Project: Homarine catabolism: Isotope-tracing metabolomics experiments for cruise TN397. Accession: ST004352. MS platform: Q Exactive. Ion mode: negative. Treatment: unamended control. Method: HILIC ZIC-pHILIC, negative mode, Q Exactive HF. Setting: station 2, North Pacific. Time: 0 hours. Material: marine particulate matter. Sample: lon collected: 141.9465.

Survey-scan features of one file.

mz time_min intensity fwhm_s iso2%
115.0291 21.86 1.0e5 52 -
121.0590 21.86 5.8e4 10 -
80.0242 21.86 5.7e4 27 -
241.0845 21.86 5.5e4 23 -
211.0736 21.86 5.4e4 34 -
131.0434 21.86 5.1e4 59 -
152.0822 21.86 4.9e4 18 -
172.0702 21.86 4.1e4 11 -
150.0300 21.87 1.2e5 23 -
94.0035 21.89 1.8e5 29 -
176.0572 21.90 7.0e4 82 -
99.0077 21.90 5.0e4 52 -
215.0096 21.92 4.1e4 13 -
214.0801 21.93 7.8e4 29 -
93.0195 21.95 4.9e4 12 -
61.2216 21.96 4.7e4 11 -
61.0367 21.98 8.8e4 33 -
61.0268 21.98 8.2e4 20 -
89.9798 21.98 5.9e4 42 -
84.0444 22.00 6.3e4 80 -
132.0194 22.01 1.2e5 6 -
115.0139 22.01 1.1e5 29 -
154.0614 22.01 1.1e5 11 -
168.0408 22.01 7.0e4 32 -
220.0838 22.01 5.8e4 39 -
124.0394 22.01 4.9e4 26 -
80.0243 22.03 5.9e4 6 -
61.0430 22.03 4.8e4 10 -
168.0772 22.03 4.7e4 33 -
117.0196 22.04 9.9e4 11 -
227.0296 22.04 4.4e4 11 -
69.0082 22.06 3.4e5 34 -
61.0087 22.06 1.4e5 32 -
191.0571 22.06 1.2e5 8 -
85.0396 22.06 1.1e5 31 -
61.0359 22.06 8.1e4 40 -
119.0353 22.06 7.6e4 30 -
155.0355 22.06 6.9e4 10 -
139.0616 22.06 6.7e4 25 -
218.0679 22.06 6.3e4 6 -
94.9631 22.06 5.1e4 33 -
114.0551 22.06 4.8e4 6 -
136.0143 22.06 4.4e4 5 -
226.0735 22.06 4.2e4 12 -
188.0937 22.07 6.3e4 7 -
96.9590 22.09 4.1e5 5 -
61.0043 22.15 1.4e5 11 -
137.9397 22.15 1.3e5 74 -
141.0297 22.15 8.7e4 84 -
230.1046 22.15 5.5e4 26 -
215.0937 22.15 4.2e4 9 -
69.0082 22.17 3.5e5 24 -
127.0140 22.17 7.3e4 43 -
119.0479 22.17 5.4e4 10 -
206.0680 22.17 4.2e4 13 -
160.0621 22.20 1.1e5 17 -
191.0934 22.20 9.9e4 9 -
93.0447 22.20 8.1e4 54 -
200.0938 22.20 6.9e4 62 -
203.0571 22.20 6.7e4 60 -
164.0570 22.20 4.7e4 6 -
239.1053 22.20 4.7e4 8 -
139.0616 22.20 4.1e4 14 -
136.0143 22.20 4.1e4 8 -
175.0619 22.21 3.8e5 44 -
119.0241 22.21 3.7e5 24 -
89.0134 22.21 3.1e5 8 -
61.1151 22.21 2.7e5 42 -
144.0558 22.21 2.3e5 57 -
76.0028 22.21 2.3e5 11 -
96.0080 22.21 2.3e5 11 -
135.0302 22.21 1.7e5 33 -
119.0605 22.21 1.4e5 17 -
117.0196 22.21 1.4e5 9 -
112.0394 22.21 1.2e5 48 -
188.0573 22.21 1.1e5 34 -
94.0400 22.21 1.0e5 35 -
61.0097 22.21 9.8e4 6 -
158.0352 22.21 9.2e4 19 -
176.0823 22.21 8.9e4 12 -
143.0355 22.21 8.4e4 31 -
148.0620 22.21 7.4e4 8 -
80.0242 22.21 6.7e4 14 -
225.0892 22.21 6.1e4 25 -
232.0839 22.21 5.9e4 23 -
110.0368 22.21 5.6e4 31 -
186.0666 22.21 5.0e4 6 -
132.0387 22.21 4.7e4 36 -
114.0550 22.21 4.5e4 35 -
219.0886 22.21 4.3e4 9 -
143.0452 22.21 4.3e4 7 -
218.0681 22.21 4.1e4 20 -
98.9657 22.23 3.7e5 52 -
126.0187 22.23 5.7e4 52 -
68.0242 22.23 5.4e4 11 -
92.9588 22.23 5.0e4 40 -
256.9466 22.23 4.2e4 34 -
121.0591 22.26 5.3e4 30 -
178.0728 22.26 5.3e4 13 -
241.0845 22.26 5.0e4 24 -
181.0725 22.26 4.9e4 16 -
211.0735 22.26 4.9e4 41 -
96.0318 22.26 4.1e4 8 -
109.9410 22.27 5.3e4 50 -
229.0844 22.27 5.1e4 6 -
119.0434 22.27 4.9e4 16 -
213.0892 22.27 4.8e4 24 -
61.0086 22.29 1.5e5 6 -
94.0036 22.29 1.4e5 16 -
102.0186 22.29 5.9e4 33 -
112.0506 22.29 5.2e4 26 -
176.0460 22.31 9.3e4 23 -
69.0163 22.31 8.2e4 17 -
156.0406 22.31 5.4e4 21 -
226.0735 22.31 5.3e4 9 -
135.9818 22.31 4.0e4 19 -
61.0087 22.34 1.4e5 4 -
173.0826 22.37 1.4e5 24 -
146.0463 22.37 4.2e4 15 -
94.0287 22.38 2.3e5 41 -
117.0196 22.38 9.5e4 11 -
249.9704 22.40 4.4e4 31 -
115.0058 22.41 6.9e4 8 -
113.0234 22.43 4.3e4 6 -
61.0086 22.44 1.5e5 6 -
103.0291 22.44 4.4e4 14 -
165.0663 22.44 4.2e4 6 -
108.0322 22.44 4.1e4 28 -
188.0937 22.46 5.3e4 8 -
157.0512 22.48 4.3e5 31 -
140.0456 22.48 2.2e5 37 -
108.0557 22.48 1.7e5 88 -
216.0889 22.48 1.3e5 54 -
184.0623 22.48 1.2e5 25 -
179.0569 22.48 1.2e5 38 -
159.0304 22.48 1.0e5 14 -
162.0302 22.48 7.7e4 33 -
61.0367 22.48 7.2e4 10 -
172.0510 22.48 7.2e4 44 -
147.0556 22.48 6.0e4 7 -
84.0444 22.48 5.3e4 23 -
122.0429 22.48 4.7e4 16 -
82.0481 22.48 4.4e4 8 -
112.0394 22.49 1.3e5 6 -
61.0358 22.49 9.8e4 21 -
255.1001 22.49 4.5e4 15 -
144.0194 22.49 4.0e4 8 -
149.0348 22.51 6.8e4 21 -
263.9119 22.51 4.2e4 9 -
61.2047 22.51 4.1e4 6 -
192.0775 22.51 4.0e4 7 -
91.0210 22.52 2.1e5 164 -
219.0885 22.54 6.4e4 22 -
112.0029 22.54 5.5e4 47 -
72.0079 22.55 1.6e5 138 -
104.0243 22.55 1.3e5 36 -
126.0299 22.55 9.8e4 18 -
61.0175 22.57 4.5e5 15 -
125.0711 22.57 5.7e4 31 -
88.0393 22.57 5.2e4 62 -
110.0354 22.58 4.3e5 5 -
170.0465 22.58 5.4e4 16 -
96.0318 22.58 4.6e4 19 -
180.0409 22.58 4.4e4 15 -
232.0841 22.60 5.2e4 22 -
93.0195 22.62 1.1e5 9 -
210.0783 22.63 7.5e4 19 -
255.2331 22.63 7.0e4 11 -
164.0571 22.63 5.1e4 13 -
61.0088 22.65 1.6e5 27 -
68.0242 22.65 9.8e4 10 -
108.0444 22.65 6.8e4 51 -
112.9982 22.66 1.8e5 51 -
100.0029 22.66 1.1e5 53 -
83.9930 22.66 7.3e4 139 -
128.0092 22.66 4.9e4 23 -
164.0652 22.66 4.7e4 43 -
160.0508 22.68 2.6e5 6 -
123.0190 22.68 2.0e5 37 -
164.0458 22.68 1.8e5 13 -
135.0554 22.68 1.7e5 37 -
178.0616 22.68 1.3e5 7 -
198.0782 22.68 1.3e5 7 -
193.0727 22.68 1.3e5 13 -
210.0592 22.68 1.2e5 27 -
205.0728 22.68 9.9e4 7 -
174.0779 22.68 9.7e4 13 -
116.0343 22.68 8.1e4 54 -
119.0353 22.68 8.0e4 34 -
117.0448 22.68 7.8e4 66 -
155.0454 22.68 6.7e4 64 -
207.0885 22.68 6.7e4 13 -
80.0243 22.68 6.4e4 20 -
190.0618 22.68 5.9e4 24 -
225.0891 22.68 5.6e4 19 -
226.0734 22.68 5.3e4 5 -
112.0506 22.68 5.1e4 20 -
137.0711 22.68 4.8e4 27 -
119.0479 22.68 4.6e4 13 -
121.0397 22.69 4.4e5 38 -
